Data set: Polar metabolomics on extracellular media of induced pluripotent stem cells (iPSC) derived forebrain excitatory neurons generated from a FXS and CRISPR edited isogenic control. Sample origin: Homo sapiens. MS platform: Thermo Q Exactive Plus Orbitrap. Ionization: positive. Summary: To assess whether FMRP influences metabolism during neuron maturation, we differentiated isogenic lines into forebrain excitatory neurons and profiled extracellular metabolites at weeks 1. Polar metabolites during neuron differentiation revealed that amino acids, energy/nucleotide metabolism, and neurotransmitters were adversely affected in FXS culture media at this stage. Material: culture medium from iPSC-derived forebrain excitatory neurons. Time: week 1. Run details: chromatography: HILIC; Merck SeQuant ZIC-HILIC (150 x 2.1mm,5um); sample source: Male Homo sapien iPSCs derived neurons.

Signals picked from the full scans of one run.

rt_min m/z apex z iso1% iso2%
8.03 193.095 2.6e5 - - -
8.03 251.054 1.5e5 - - -
8.03 275.103 8.1e4 - - -
8.03 261.093 7.1e4 - - -
8.03 245.056 6.7e4 - - -
8.03 174.112 5.4e4 - - -
8.06 216.066 2.8e5 - - -
8.06 252.048 1.8e5 - - -
8.06 283.075 1.5e5 - - -
8.06 176.092 1.4e5 - - -
8.06 112.076 8.0e4 - - -
8.06 144.993 7.6e4 - - -
8.06 314.084 7.0e4 - - -
8.06 217.170 6.9e4 - - -
8.06 223.075 6.8e4 - - -
8.06 262.091 6.0e4 - - -
8.06 165.139 5.9e4 - - -
8.06 165.033 5.8e4 - - -
8.06 83.050 4.5e4 - - -
8.08 100.112 3.5e5 - - -
8.08 190.051 2.9e5 - - -
8.08 198.080 1.6e5 - - -
8.08 244.098 1.2e5 - - -
8.08 118.083 1.0e5 - - -
8.08 154.098 9.7e4 - - -
8.08 190.071 8.2e4 - - -
8.08 343.153 7.4e4 - - -
8.08 209.128 5.0e4 - - -
8.08 335.157 4.9e4 - - -
8.08 88.078 4.6e4 - - -
8.08 184.145 3.5e4 - - -
8.11 202.107 2.5e5 - - -
8.11 228.086 2.1e5 - - -
8.11 257.147 1.5e5 - - -
8.11 204.066 1.4e5 - - -
8.11 263.146 1.1e5 - - -
8.11 392.151 9.4e4 - - -
8.11 156.102 6.9e4 - - -
8.11 154.049 6.8e4 - - -
8.11 353.036 6.4e4 - - -
8.11 331.054 6.0e4 - - -
8.11 91.095 5.8e4 - - -
8.11 288.191 5.8e4 - - -
8.11 286.071 5.5e4 - - -
8.11 156.065 4.8e4 - - -
8.11 388.341 4.8e4 - - -
8.11 180.003 4.8e4 - - -
8.11 227.102 4.2e4 - - -
8.11 215.158 3.9e4 - - -
8.13 184.097 2.2e5 - - -
8.13 111.069 1.7e5 - - -
8.13 195.121 1.6e5 - - -
8.13 126.091 1.6e5 - - -
8.13 235.180 1.4e5 - - -
8.13 179.056 7.8e4 - - -
8.13 123.092 7.4e4 - - -
8.13 414.133 7.2e4 - - -
8.13 165.102 6.4e4 - - -
8.13 138.055 6.3e4 - - -
8.13 156.013 6.1e4 - - -
8.13 154.050 5.8e4 - - -
8.13 156.098 5.6e4 - - -
8.13 76.040 5.1e4 - - -
8.13 150.091 4.8e4 - - -
8.13 154.123 4.2e4 - - -
8.15 178.071 1.6e5 - - -
8.15 198.087 1.1e5 - - -
8.15 222.112 1.1e5 - - -
8.15 156.087 9.9e4 - - -
8.15 184.060 9.3e4 - - -
8.15 296.066 5.8e4 - - -
8.15 244.079 5.3e4 - - -
8.18 179.062 3.8e5 - - -
8.18 81.045 2.9e5 - - -
8.18 114.066 2.4e5 - - -
8.18 200.041 2.4e5 - - -
8.18 94.062 2.1e5 - - -
8.18 391.043 1.9e5 - - -
8.18 390.045 1.4e5 - - -
8.18 287.028 1.1e5 - - -
8.18 184.079 9.2e4 - - -
8.18 158.083 6.6e4 - - -
8.18 138.091 5.9e4 - - -
8.20 156.082 2.7e5 - - -
8.20 198.076 1.1e5 - - -
8.20 156.059 8.1e4 - - -
8.20 169.134 8.1e4 - - -
8.20 194.077 8.1e4 - - -
8.20 600.135 7.6e4 - - -
8.20 176.029 5.6e4 - - -
8.20 411.128 5.2e4 - - -
8.20 146.060 4.9e4 - - -
8.23 389.047 4.2e5 - - -
8.23 120.081 4.1e5 - - -
8.23 405.199 1.2e5 - - -
8.23 133.075 7.3e4 - - -
8.23 131.082 7.1e4 - - -
8.25 309.129 3.5e5 - - -
8.25 138.103 2.0e5 - - -
8.25 156.068 1.4e5 - - -
8.25 89.108 1.2e5 - - -
8.25 110.075 1.2e5 - - -
8.25 156.097 1.2e5 - - -
8.25 156.056 1.1e5 - - -
8.25 301.044 6.3e4 - - -
8.25 135.092 6.0e4 - - -
8.27 211.029 1.2e5 - - -
8.27 110.068 1.1e5 - - -
8.27 331.111 1.0e5 - - -
8.27 194.033 1.0e5 - - -
8.27 140.002 9.1e4 - - -
8.27 156.094 8.4e4 - - -
8.27 179.118 6.7e4 - - -
8.27 124.024 3.5e4 - - -
8.30 182.092 1.5e5 - - -
8.30 204.087 1.4e5 - - -
8.30 153.102 1.2e5 - - -
8.30 165.051 1.1e5 - - -
8.30 220.040 9.6e4 - - -
8.30 139.050 8.6e4 - - -
8.30 365.087 8.3e4 - - -
8.30 348.070 7.9e4 - - -
8.30 168.113 6.7e4 - - -
8.30 160.097 6.3e4 - - -
8.30 170.129 5.7e4 - - -
8.30 381.045 5.7e4 - - -
8.30 164.082 5.6e4 - - -
8.32 130.044 3.2e5 - - -
8.32 369.061 1.3e5 - - -
8.32 138.066 1.3e5 - - -
8.32 346.097 1.2e5 - - -
8.32 557.098 1.1e5 - - -
8.32 181.028 7.7e4 - - -
8.32 82.066 6.1e4 - - -
8.32 132.089 5.8e4 - - -
8.32 388.342 5.1e4 - - -
8.32 137.107 3.8e4 - - -
8.32 180.978 3.5e4 - - -
8.35 144.982 3.9e5 - - -
8.35 156.070 3.2e5 - - -
8.35 185.032 1.5e5 - - -
8.35 112.059 1.4e5 - - -
8.35 110.068 1.0e5 - - -
8.35 180.102 9.7e4 - - -
8.35 156.066 9.1e4 - - -
8.35 521.125 7.8e4 - - -
8.35 140.071 7.3e4 - - -
8.35 225.087 7.1e4 - - -
8.35 197.128 7.1e4 - - -
8.35 315.127 7.0e4 - - -
8.35 178.098 7.0e4 - - -
8.35 340.092 5.4e4 - - -
8.35 140.107 5.4e4 - - -
8.35 183.113 5.0e4 - - -
8.35 514.148 4.0e4 - - -
8.37 148.073 4.2e5 - - -
8.37 142.123 3.2e5 - - -
8.37 402.128 3.1e5 - - -
8.37 209.033 2.6e5 - - -
8.37 367.066 2.6e5 - - -
8.37 158.081 2.6e5 - - -
8.37 337.096 2.6e5 - - -
8.37 315.115 2.5e5 1 14 -
8.37 170.062 2.4e5 - - -
8.37 220.108 1.7e5 - - -
8.37 331.092 1.7e5 - - -
8.37 359.091 1.6e5 - - -
8.37 82.053 1.5e5 - - -
8.37 358.065 1.3e5 - - -
8.37 152.071 1.3e5 - - -
8.37 353.074 1.1e5 - - -
8.37 505.148 1.0e5 - - -
8.37 324.115 9.9e4 - - -
8.37 208.133 9.0e4 - - -
8.37 202.097 8.8e4 - - -
8.37 150.103 8.3e4 - - -
8.37 155.082 8.0e4 - - -
8.37 85.042 7.1e4 - - -
8.37 195.113 6.7e4 - - -
8.37 133.076 6.6e4 - - -
8.37 168.066 6.5e4 - - -
8.37 349.109 6.4e4 - - -
8.37 358.164 5.8e4 - - -
8.37 360.061 5.6e4 - - -
8.37 164.070 5.3e4 - - -
8.37 368.091 5.0e4 - - -
8.37 161.165 4.6e4 - - -
8.37 109.101 4.5e4 - - -
8.37 172.169 4.4e4 - - -
8.39 110.060 2.5e5 - - -
8.39 182.085 2.2e5 - - -
8.39 118.091 1.5e5 - - -
8.39 380.047 1.4e5 - - -
8.39 126.022 1.2e5 - - -
8.39 166.097 1.2e5 - - -
8.39 232.040 1.1e5 - - -
8.39 110.076 1.0e5 - - -
8.39 112.040 9.9e4 - - -
8.39 255.097 9.6e4 - - -
8.39 162.102 8.7e4 - - -
8.39 167.118 7.3e4 - - -
8.39 283.132 7.1e4 - - -
8.39 238.118 6.7e4 - - -
8.39 158.077 4.7e4 - - -
8.39 284.197 4.7e4 - - -
8.39 150.066 4.6e4 - - -
8.39 179.093 4.6e4 - - -
8.39 161.092 3.5e4 - - -
8.42 130.045 3.6e5 - - -
8.42 131.047 2.2e5 - - -
8.42 253.023 1.8e5 - - -
8.42 154.087 1.5e5 - - -
8.42 147.068 1.1e5 - - -
8.42 211.108 1.1e5 - - -
8.42 186.076 1.0e5 - - -
8.42 255.018 7.6e4 - - -
8.42 181.097 6.0e4 - - -
8.42 209.038 5.5e4 - - -
8.42 134.118 5.3e4 - - -
8.42 200.066 5.3e4 - - -
8.44 147.070 3.8e5 - - -
8.44 203.223 1.6e5 - - -
8.44 146.092 1.5e5 - - -
8.44 210.072 1.2e5 - - -
8.44 226.050 1.0e5 - - -
8.44 85.029 9.4e4 - - -
8.44 527.141 6.1e4 - - -
8.47 130.058 7.6e4 - - -
8.47 94.066 6.2e4 - - -
8.47 734.162 5.9e4 - - -
8.47 201.160 5.4e4 - - -
8.47 167.081 4.6e4 - - -
8.49 290.084 1.4e5 - - -
8.49 142.134 1.3e5 - - -
8.49 153.066 9.8e4 - - -
8.49 250.093 8.4e4 - - -
8.49 150.077 5.6e4 - - -
8.49 388.112 5.2e4 - - -
8.49 183.160 3.8e4 - - -
8.49 156.050 3.0e4 - - -
8.51 731.163 2.6e5 1 41 51
8.51 268.103 2.6e5 - - -
8.51 381.079 2.2e5 - - -
8.51 177.025 1.9e5 - - -
8.51 87.056 1.6e5 - - -
8.51 533.156 8.7e4 - - -
8.51 155.043 6.4e4 - - -
8.51 254.021 6.0e4 - - -
8.51 219.073 5.7e4 - - -
8.51 108.056 5.0e4 - - -
8.51 183.149 4.8e4 - - -
8.51 71.069 4.7e4 - - -
8.51 173.129 4.5e4 - - -
8.51 164.093 3.9e4 - - -
8.54 387.087 6.2e4 - - -
8.54 116.034 6.0e4 - - -
8.54 118.092 4.8e4 - - -
8.54 145.050 4.4e4 - - -
8.54 206.092 4.0e4 - - -
8.54 127.039 3.7e4 - - -
8.54 185.092 3.7e4 - - -
8.54 272.185 3.3e4 - - -
8.56 360.150 9.0e4 - - -
8.56 205.082 8.6e4 - - -
8.56 209.128 4.6e4 - - -
8.56 197.092 4.4e4 - - -
8.56 144.927 4.1e4 - - -
8.56 104.037 3.2e4 - - -
8.59 128.954 1.8e5 - - -
8.59 214.082 1.8e5 - - -
8.59 103.087 8.3e4 - - -
8.59 190.097 7.5e4 - - -
8.59 131.082 3.9e4 - - -
8.61 111.092 3.6e5 - - -
8.61 110.060 1.8e5 - - -
8.61 192.138 6.0e4 - - -
8.61 251.989 5.1e4 - - -
8.61 118.074 5.0e4 - - -
8.61 199.108 4.3e4 - - -
8.61 121.084 4.1e4 - - -
8.61 163.133 4.0e4 - - -
8.61 146.137 3.1e4 - - -
8.61 140.021 3.1e4 - - -
8.64 195.088 4.3e4 - - -
8.64 120.045 3.5e4 - - -
8.66 199.986 5.3e4 - - -
8.66 240.109 4.0e4 - - -
8.66 115.050 3.9e4 - - -
8.68 347.156 1.0e5 - - -
8.68 183.989 4.3e4 - - -
8.68 233.124 3.8e4 - - -
8.71 81.045 2.9e5 - - -
8.71 146.165 6.7e4 - - -
8.71 237.196 5.4e4 - - -
8.71 299.066 3.6e4 - - -
8.71 327.065 3.5e4 - - -
8.73 110.060 1.5e5 - - -
8.73 110.067 1.1e5 - - -
8.73 167.093 4.6e4 - - -
8.73 225.123 3.2e4 - - -
8.76 156.070 3.7e5 - - -
8.76 156.071 3.4e5 - - -
8.76 339.021 1.0e5 - - -
8.76 398.045 1.0e5 - - -
8.76 219.029 6.9e4 - - -
8.76 87.045 5.2e4 - - -
8.76 180.033 4.1e4 - - -
8.76 388.342 3.5e4 - - -
8.78 367.164 2.8e5 - - -
8.78 136.087 1.6e5 - - -
8.78 290.066 1.3e5 - - -
8.78 260.055 1.1e5 - - -
8.78 461.139 1.0e5 - - -
8.78 198.087 8.3e4 - - -
8.78 212.084 6.4e4 - - -
8.78 175.144 5.8e4 - - -
8.78 288.192 5.6e4 - - -
8.78 360.086 4.8e4 - - -
8.78 187.108 4.5e4 - - -
8.78 195.113 4.2e4 - - -
8.78 312.048 4.1e4 - - -
8.78 287.028 3.8e4 - - -
8.78 126.103 3.8e4 - - -
8.78 164.070 3.4e4 - - -
8.78 192.077 2.8e4 - - -
8.80 111.069 2.0e5 - - -
8.80 361.101 1.7e5 - - -
8.80 115.088 1.6e5 - - -
8.80 214.067 8.5e4 - - -
8.80 203.051 7.5e4 - - -
8.80 319.034 6.1e4 - - -
8.80 411.128 4.7e4 - - -
8.80 225.033 4.7e4 - - -
8.80 109.040 3.7e4 - - -
8.83 255.044 2.6e5 1 14 20
8.83 271.021 2.5e5 - - -
8.83 233.062 2.5e5 1 20 -
8.83 76.040 1.3e5 - - -
8.83 249.039 1.3e5 - - -
8.83 382.068 1.1e5 - - -
8.83 88.058 1.0e5 - - -
8.83 338.104 8.4e4 - - -
8.83 267.012 8.2e4 - - -
8.83 212.106 5.6e4 - - -
8.83 600.283 5.5e4 - - -
8.83 288.994 5.1e4 - - -
8.83 656.253 4.9e4 - - -
8.83 466.046 4.8e4 - - -
8.83 341.016 4.6e4 - - -
8.83 423.183 4.4e4 - - -
8.83 112.112 4.4e4 - - -
8.83 170.117 4.3e4 - - -
8.83 274.088 4.2e4 - - -
8.83 178.063 3.9e4 - - -
8.83 171.117 3.8e4 - - -
8.83 188.071 2.5e4 - - -
8.85 153.077 4.2e5 - - -
8.85 277.038 1.7e5 - - -
8.85 317.039 1.5e5 - - -
8.85 135.067 1.4e5 - - -
8.85 156.097 8.9e4 - - -
8.85 230.045 7.0e4 - - -
8.85 244.078 6.0e4 - - -
8.85 503.076 5.6e4 - - -
8.85 265.155 5.3e4 - - -
8.85 143.118 5.1e4 - - -
8.85 267.050 5.1e4 - - -
8.85 184.060 4.3e4 - - -
8.85 368.168 4.1e4 - - -
8.85 140.986 2.9e4 - - -
8.88 156.085 1.6e5 - - -
8.88 148.060 1.3e5 - - -
8.88 156.057 9.1e4 - - -
8.88 180.062 8.7e4 - - -
8.88 175.119 7.8e4 - - -
8.88 582.273 7.4e4 - - -
8.88 161.096 7.3e4 - - -
8.88 404.062 6.8e4 - - -
8.88 156.014 6.5e4 - - -
8.88 156.089 6.5e4 - - -
8.88 156.059 5.5e4 - - -
8.88 110.077 4.6e4 - - -
8.88 146.060 4.5e4 - - -
8.88 254.175 3.0e4 - - -
8.90 110.069 9.0e4 - - -
8.90 358.113 6.7e4 - - -
8.90 196.039 5.4e4 - - -
8.90 263.146 5.2e4 - - -
8.90 212.087 4.4e4 - - -
8.90 283.089 4.2e4 - - -
8.90 215.094 3.1e4 - - -
8.90 119.093 2.8e4 - - -
8.93 249.054 4.6e4 - - -
8.93 393.297 3.9e4 - - -
8.93 185.128 3.6e4 - - -
8.93 123.092 3.4e4 - - -
8.95 168.012 8.3e4 - - -
8.95 198.085 6.2e4 - - -
8.95 169.046 5.3e4 - - -
8.95 113.091 4.0e4 - - -
